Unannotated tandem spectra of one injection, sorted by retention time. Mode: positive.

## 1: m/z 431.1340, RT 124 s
MZ|Relative intensity
147.044|15
179.034|23
191.034|3
197.044|5
205.049|43
206.053|3
219.065|3
233.044|100
234.048|7
245.045|9
247.060|2
257.045|3
263.055|7
275.055|8
293.065|3
299.092|4
311.092|6
353.102|3

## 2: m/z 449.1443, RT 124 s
MZ|Relative intensity
85.029|2
114.092|2
147.044|16
167.034|7
179.034|34
197.045|8
205.049|7
209.044|100
210.048|3
219.065|7
233.044|23
245.045|17
247.060|4
257.045|2
263.054|12
275.054|11
287.055|16
287.091|17
293.065|2
299.091|2
311.091|3

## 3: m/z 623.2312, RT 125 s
MZ|Relative intensity
95.011|3
112.013|3
113.021|5
114.091|5
185.042|9
189.052|3
193.086|6
201.037|9
203.052|20
211.096|6
219.063|7
232.070|11
233.078|7
234.086|100
235.093|19
413.157|25
414.162|2
443.166|3
623.232|6

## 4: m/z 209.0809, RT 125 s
MZ|Relative intensity
75.045|12
91.055|19
93.034|33
93.070|21
95.050|15
97.065|9
103.054|12
106.042|66
121.065|81
125.060|25
149.060|100
153.055|10
153.091|24
163.076|11
177.055|26
178.099|12
181.086|28
185.927|14
186.927|9
194.094|11
203.938|36
209.080|12

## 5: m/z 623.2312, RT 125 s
MZ|Relative intensity
95.011|3
112.013|3
113.021|7
185.041|10
193.086|5
201.037|9
203.053|23
211.096|5
219.062|9
232.071|13
233.078|9
234.086|100
235.092|25
413.157|23
414.160|8
443.166|3

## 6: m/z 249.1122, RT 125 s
MZ|Relative intensity
129.070|20
131.086|32
133.065|6
143.086|8
144.057|7
145.065|8
157.065|17
159.080|73
161.096|23
169.076|6
170.072|7
171.080|17
173.060|7
187.075|51
189.091|26
199.075|9
203.070|7
204.078|34
216.078|12
221.117|8
231.101|22
249.112|100

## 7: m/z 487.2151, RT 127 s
MZ|Relative intensity
114.092|1
203.053|1
275.074|2
317.084|1
335.095|35
336.099|3
355.173|11
356.176|1
487.215|100

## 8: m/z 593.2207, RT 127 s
MZ|Relative intensity
95.011|5
112.013|4
113.021|11
185.042|11
193.086|5
201.037|15
202.060|4
203.053|30
211.097|4
219.063|8
234.086|100
235.093|20
383.147|20
593.221|12

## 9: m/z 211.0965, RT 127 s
MZ|Relative intensity
64.077|4
91.055|2
105.070|8
118.042|3
123.044|29
133.065|9
137.060|3
147.044|3
150.068|5
151.075|25
161.071|2
165.091|5
167.070|4
179.070|100
180.074|9
193.086|8
211.097|4

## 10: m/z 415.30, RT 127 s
MZ|Relative intensity
96.081|4
113.108|3
114.092|100
115.076|2
115.095|10
132.102|4
169.134|3
209.165|3
227.175|6
228.159|25
229.163|6
245.186|8
340.260|2
341.241|5
342.246|3

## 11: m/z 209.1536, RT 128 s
MZ|Relative intensity
57.071|5
71.050|5
81.070|5
93.070|4
95.050|11
95.086|4
99.044|25
107.086|6
109.065|100
110.068|5
111.081|4
121.101|5
133.101|10
135.081|6
151.112|12
153.091|16
173.132|5
185.928|6
186.927|5
191.143|8
203.938|13
209.153|6

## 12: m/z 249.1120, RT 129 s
MZ|Relative intensity
119.086|6
129.070|24
131.085|31
133.101|6
143.085|12
147.117|11
157.065|24
159.080|78
161.096|26
170.073|7
170.915|13
171.080|18
187.075|58
188.924|21
189.091|28
199.075|6
203.938|7
204.078|32
216.078|15
221.118|6
231.102|26
249.112|100

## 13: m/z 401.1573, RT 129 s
MZ|Relative intensity
74.097|5
111.978|5
114.092|10
189.052|8
189.939|5
204.076|100
205.082|7
348.097|5
401.157|84

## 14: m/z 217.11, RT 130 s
MZ|Relative intensity
55.055|2
61.011|13
65.061|3
79.022|2
83.050|5
101.060|4
111.044|14
127.075|2
139.000|6
155.070|26
156.074|2
157.011|100
157.101|3
158.014|2
173.081|11
174.985|3
199.003|2
199.148|3

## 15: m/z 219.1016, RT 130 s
MZ|Relative intensity
129.070|17
131.086|28
132.089|5
141.070|20
142.073|4
157.065|18
158.072|9
159.080|28
160.084|6
161.096|4
169.065|13
170.072|7
174.067|52
175.073|16
186.067|13
187.072|4
189.091|100
190.094|28
191.108|5
201.091|39
202.094|11
219.101|36

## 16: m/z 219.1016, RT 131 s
MZ|Relative intensity
129.070|12
131.086|26
137.060|3
141.070|17
157.065|18
158.073|7
159.007|4
159.080|27
160.052|3
161.096|3
169.064|13
170.072|5
174.067|45
175.075|10
186.067|13
188.083|3
189.091|100
190.094|10
191.107|6
201.091|36
202.094|4
219.101|38

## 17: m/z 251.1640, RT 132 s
MZ|Relative intensity
59.050|12
81.071|12
85.029|11
95.086|17
105.070|11
107.086|16
121.101|14
131.086|16
145.101|29
147.117|11
149.133|19
159.080|13
159.117|28
171.117|12
173.097|14
173.132|12
187.148|34
189.127|62
205.159|11
215.143|31
233.154|100
251.163|38

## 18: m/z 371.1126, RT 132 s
MZ|Relative intensity
81.034|3
102.945|2
105.034|100
105.070|5
107.050|10
110.146|2
114.092|5
133.065|10
133.086|3
139.039|3
147.920|3
161.060|10
167.070|9
189.054|11
217.050|22
234.053|6
249.075|3

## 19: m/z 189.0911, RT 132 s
MZ|Relative intensity
79.022|6
95.086|2
105.070|4
119.085|7
129.070|25
131.086|6
133.101|5
137.012|2
143.086|2
144.947|11
146.073|1
147.080|1
147.117|5
157.065|25
158.072|5
161.096|10
161.132|2
171.116|2
174.067|46
174.104|5
175.071|2
189.091|100

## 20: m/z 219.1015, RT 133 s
MZ|Relative intensity
63.959|5
129.070|17
131.086|29
132.089|6
134.956|5
141.070|18
157.065|18
158.072|8
159.080|28
160.084|5
169.064|14
170.071|7
174.067|48
175.073|17
186.067|13
189.091|100
190.094|25
191.107|5
192.962|4
201.091|39
202.094|10
219.101|37

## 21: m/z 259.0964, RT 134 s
MZ|Relative intensity
185.096|4
187.112|5
213.091|81
214.093|5
241.086|100
242.089|10
259.096|21

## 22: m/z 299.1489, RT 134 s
MZ|Relative intensity
69.070|82
79.055|91
85.065|54
93.070|58
97.065|58
111.081|39
115.076|29
121.065|32
125.060|100
129.091|34
139.075|46
157.086|61
179.070|33
189.127|36
193.050|32
199.111|24
207.065|24
217.122|56
235.132|32
245.117|36
263.128|60
281.138|31

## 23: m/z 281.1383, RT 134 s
MZ|Relative intensity
69.070|65
79.055|38
85.065|83
91.055|30
93.070|58
95.086|31
97.065|41
105.070|36
121.065|45
131.085|38
133.065|33
159.080|51
171.117|54
179.070|48
189.127|54
199.112|49
205.086|29
217.122|100
235.132|46
245.117|44
263.127|75
281.138|65

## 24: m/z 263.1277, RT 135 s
MZ|Relative intensity
57.071|14
67.055|20
79.055|14
85.065|100
91.055|14
105.070|26
117.070|42
129.070|19
131.085|30
133.065|16
143.085|20
147.080|15
157.065|13
159.080|15
161.060|12
171.117|20
189.127|17
199.112|30
205.086|12
217.122|30
245.117|25
263.128|36

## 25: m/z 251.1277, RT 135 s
MZ|Relative intensity
69.070|50
79.055|39
81.070|32
97.065|38
107.049|50
109.065|27
117.070|32
119.086|21
125.060|50
145.065|35
145.101|28
147.081|22
153.055|28
159.117|70
169.101|29
177.127|41
187.112|100
205.122|87
207.102|34
215.107|22
233.117|69
251.128|82

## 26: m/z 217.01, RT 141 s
MZ|Relative intensity
57.071|3
61.011|12
79.022|2
85.065|3
114.092|100
115.095|8
132.101|3
139.000|7
155.070|3
157.011|88
174.985|3

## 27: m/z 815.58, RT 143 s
MZ|Relative intensity
64.123|6
815.580|100

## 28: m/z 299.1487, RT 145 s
MZ|Relative intensity
69.070|70
79.055|82
81.070|21
85.065|54
93.070|59
97.065|50
105.070|19
111.081|38
115.076|22
121.065|26
125.060|100
129.091|28
139.075|44
157.086|63
171.117|25
189.128|27
199.112|20
217.122|38
245.118|28
251.127|22
263.127|49
281.138|24

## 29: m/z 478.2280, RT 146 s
MZ|Relative intensity
64.063|31
69.071|4
81.070|3
85.029|5
85.065|4
93.070|3
97.065|4
111.081|15
114.092|4
115.075|4
121.065|3
125.060|3
129.091|8
139.075|30
157.086|100
158.089|4
171.117|3
217.122|4
245.118|9
251.127|2
263.127|45
281.138|3

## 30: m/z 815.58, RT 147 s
MZ|Relative intensity
64.063|9
93.994|1
124.115|1
815.580|100

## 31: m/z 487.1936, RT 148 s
MZ|Relative intensity
64.026|40
64.030|46
108.081|10
114.092|21
116.975|5
116.986|5
136.075|13
137.079|8
183.028|5
187.127|6
289.131|12
290.135|11
329.850|6
382.139|26
394.136|21
395.414|5
397.125|23
412.148|100
413.156|9
487.194|46

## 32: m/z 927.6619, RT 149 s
MZ|Relative intensity
927.282|1
927.661|100

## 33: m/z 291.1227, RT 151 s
MZ|Relative intensity
129.070|5
131.085|6
143.086|7
157.064|6
159.080|23
161.096|6
170.072|18
171.080|13
187.075|29
189.091|14
198.067|10
199.075|9
204.078|9
216.078|28
217.085|5
219.102|4
221.118|8
231.102|68
232.105|7
249.112|100
250.116|10
291.122|36

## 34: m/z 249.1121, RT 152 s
MZ|Relative intensity
129.070|21
131.086|37
143.085|11
145.065|6
157.065|17
159.080|74
161.096|21
169.076|8
170.072|8
171.080|16
173.059|7
187.075|53
188.080|7
188.925|7
189.091|30
199.075|10
204.078|35
205.085|8
216.078|12
221.116|8
231.102|22
249.112|100

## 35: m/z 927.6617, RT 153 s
MZ|Relative intensity
64.498|3
927.661|100

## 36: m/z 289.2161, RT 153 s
MZ|Relative intensity
69.071|18
81.070|17
93.070|15
95.086|70
107.086|26
109.101|27
121.101|47
123.117|17
133.101|15
135.117|43
147.117|56
149.132|39
159.117|21
161.132|29
163.148|17
173.132|38
187.148|34
193.122|25
207.137|15
219.137|34
243.210|100
289.216|37

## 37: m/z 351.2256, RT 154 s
MZ|Relative intensity
79.022|6
104.973|1
114.091|43
228.159|3
228.928|3
245.931|3
246.940|2
273.925|8
351.225|100

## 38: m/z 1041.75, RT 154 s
MZ|Relative intensity
1040.745|87
1041.748|100

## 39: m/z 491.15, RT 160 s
MZ|Relative intensity
69.070|4
85.029|2
96.081|9
113.107|4
114.091|100
115.095|7
132.102|4
179.033|4
191.034|3
209.044|26
209.165|11
226.191|5
227.175|6
228.159|21
229.163|2
245.185|4
322.248|5
339.274|2
340.260|2
341.242|6

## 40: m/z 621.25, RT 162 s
MZ|Relative intensity
96.019|5
102.129|3
113.021|4
114.092|6
167.032|3
185.043|22
189.052|4
201.037|5
207.101|12
219.063|4
231.099|28
234.086|100
235.092|12
405.294|3
409.148|37
501.215|4
621.249|16

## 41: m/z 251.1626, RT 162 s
MZ|Relative intensity
56.965|3
81.071|2
93.070|3
95.086|3
97.992|3
105.071|3
107.086|4
119.086|3
121.065|3
133.102|2
164.194|2
229.074|3
231.048|2
251.162|100

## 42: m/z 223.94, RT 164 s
MZ|Relative intensity
55.935|13
61.011|9
62.019|100
71.930|15
72.938|7
90.948|9
93.070|8
105.917|5
118.925|8
121.065|5
134.956|6
136.935|6
137.012|10
137.964|5
146.996|5
150.951|6
155.974|19
156.983|5
159.946|5
165.006|31
165.054|11
177.956|10

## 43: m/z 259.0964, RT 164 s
MZ|Relative intensity
63.911|7
63.914|6
95.086|3
157.101|3
159.117|3
185.096|5
187.112|4
199.074|3
207.876|5
213.091|80
214.094|8
241.086|100
242.088|8
259.096|22

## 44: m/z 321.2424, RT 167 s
MZ|Relative intensity
55.055|2
81.070|5
84.960|2
107.086|3
109.101|3
114.091|11
121.101|3
123.080|3
123.117|20
137.096|12
145.101|4
151.112|100
152.115|3
159.117|2
161.133|3
203.860|2
236.902|3
243.173|2
277.732|2
285.220|4
306.977|2
321.242|85

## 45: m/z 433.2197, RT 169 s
MZ|Relative intensity
87.043|2
95.086|2
114.092|12
200.101|2
204.135|2
228.268|2
355.187|4
357.003|2
373.198|100
374.202|9

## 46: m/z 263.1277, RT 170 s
MZ|Relative intensity
57.071|15
67.055|20
72.081|15
79.055|13
85.065|100
88.076|11
91.054|12
105.070|25
117.070|41
129.070|17
131.085|21
133.065|11
143.085|14
147.080|11
157.064|11
159.080|13
171.117|19
179.070|10
199.112|19
217.122|16
245.117|12
263.127|17

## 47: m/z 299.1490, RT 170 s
MZ|Relative intensity
69.070|69
79.055|85
81.070|30
85.065|52
93.070|54
97.065|44
105.070|24
111.081|29
115.075|24
121.065|34
125.060|100
129.091|40
139.075|41
157.086|66
171.116|27
179.070|24
189.127|30
217.122|20
235.132|25
245.117|30
251.128|23
263.126|50

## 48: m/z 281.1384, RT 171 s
MZ|Relative intensity
69.070|68
79.055|42
85.065|44
93.070|52
97.065|42
105.070|42
121.065|50
131.085|34
133.065|47
147.080|37
159.080|38
171.117|59
179.070|62
189.127|65
199.111|66
205.086|32
207.065|32
217.122|91
235.133|51
245.117|50
263.128|100
281.138|73

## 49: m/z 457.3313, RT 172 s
MZ|Relative intensity
85.065|42
95.086|77
105.070|44
107.086|64
109.102|58
119.085|69
121.101|94
131.086|50
133.101|91
135.117|58
145.101|74
147.117|100
149.132|49
159.117|78
161.132|73
171.116|48
173.133|100
175.148|43
185.133|69
187.148|48
199.148|52
203.143|46

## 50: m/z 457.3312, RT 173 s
MZ|Relative intensity
83.086|41
95.086|70
97.102|48
107.086|62
109.102|47
119.085|76
121.101|85
133.101|91
135.117|63
145.101|47
147.117|89
157.101|42
159.117|62
161.133|70
171.117|43
173.132|100
175.148|53
177.127|41
185.132|61
189.127|41
191.143|43
199.148|43

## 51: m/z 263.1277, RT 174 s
MZ|Relative intensity
67.055|18
79.055|16
81.070|37
85.065|100
93.070|18
95.086|31
105.070|35
107.086|18
117.070|49
119.086|30
131.086|36
147.080|18
159.080|17
171.117|46
173.096|17
189.127|19
199.112|57
217.122|47
219.102|34
220.905|19
245.117|42
263.127|53

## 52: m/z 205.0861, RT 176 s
MZ|Relative intensity
84.960|17
115.054|11
117.070|49
118.073|4
145.065|100
145.101|4
146.068|7
155.060|18
161.060|8
173.060|61
174.063|5
180.984|2
187.075|7
190.062|15
205.086|10

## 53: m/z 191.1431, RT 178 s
MZ|Relative intensity
61.011|32
71.049|14
95.050|12
95.086|14
105.070|18
105.963|26
107.086|40
109.065|15
109.101|57
119.086|10
121.101|35
131.085|36
133.101|25
135.080|50
145.101|14
146.946|11
147.116|19
149.096|16
149.133|17
150.951|22
173.132|52
191.143|100

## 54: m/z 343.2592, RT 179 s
MZ|Relative intensity
98.097|15
114.091|100
132.102|10
227.176|5
228.159|20
245.186|8

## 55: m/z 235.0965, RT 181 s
MZ|Relative intensity
69.034|3
83.050|2
97.029|15
105.070|2
123.044|2
139.075|8
151.075|100
152.079|6
161.096|4
189.091|7
235.096|14

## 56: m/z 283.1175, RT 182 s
MZ|Relative intensity
67.055|28
79.055|68
81.070|17
95.050|77
97.065|49
105.034|53
107.049|22
113.060|9
117.070|9
123.044|100
125.060|20
141.054|9
145.101|9
149.023|18
171.080|17
173.096|21
181.086|9
183.080|9
200.201|17
201.091|19
219.100|15
247.096|18

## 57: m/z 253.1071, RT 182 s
MZ|Relative intensity
55.055|2
97.029|12
101.095|5
123.044|2
139.075|11
151.075|100
152.079|6
153.021|3
161.096|2
170.048|6
189.091|7
235.096|12

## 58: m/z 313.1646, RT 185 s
MZ|Relative intensity
57.071|12
69.070|47
71.086|12
79.055|100
81.070|12
85.065|29
93.070|44
95.086|21
105.070|10
111.081|24
121.065|18
129.091|12
139.075|60
147.080|10
159.080|11
171.117|21
189.127|25
199.112|27
205.122|23
217.122|30
265.144|11
277.144|29

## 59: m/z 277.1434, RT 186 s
MZ|Relative intensity
67.055|23
85.065|100
91.055|24
93.070|20
105.070|28
129.070|29
131.085|39
133.065|22
143.049|19
143.086|31
145.065|18
157.065|40
159.081|35
161.059|21
171.117|45
181.101|25
189.127|25
199.112|70
203.071|23
217.122|58
259.132|28
277.143|31

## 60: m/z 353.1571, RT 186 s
MZ|Relative intensity
197.133|5
232.800|6
323.146|20
353.156|100

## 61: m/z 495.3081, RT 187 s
MZ|Relative intensity
57.977|2
63.914|4
63.918|29
92.098|2
136.112|2
267.752|2
464.801|2
495.308|100

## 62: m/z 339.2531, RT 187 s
MZ|Relative intensity
81.070|21
95.086|100
105.070|16
107.086|22
109.101|34
119.086|27
121.101|43
133.102|16
135.117|18
145.101|38
147.117|17
149.132|19
159.116|24
161.133|42
171.117|15
173.132|16
227.180|16
255.210|22
267.210|34
273.221|26
285.221|40
303.232|23

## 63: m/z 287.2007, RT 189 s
MZ|Relative intensity
81.070|6
95.086|13
107.086|8
109.101|7
119.086|8
121.101|6
133.101|10
145.101|9
147.117|11
157.101|6
159.117|8
161.133|6
171.117|18
173.133|7
185.132|18
199.148|11
213.164|6
217.122|10
241.195|100
242.197|10
259.205|6
287.201|22

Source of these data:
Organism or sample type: Euphorbiaceae
Mass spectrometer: Q-Exactive Plus
Study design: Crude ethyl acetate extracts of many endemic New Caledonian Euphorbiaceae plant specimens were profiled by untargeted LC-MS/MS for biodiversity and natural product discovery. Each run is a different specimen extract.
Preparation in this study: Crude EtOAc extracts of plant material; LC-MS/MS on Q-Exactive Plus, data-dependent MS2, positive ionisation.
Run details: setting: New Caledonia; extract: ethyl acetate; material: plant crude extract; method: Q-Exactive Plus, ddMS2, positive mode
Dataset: New Caledonian Euphorbiaceae part2
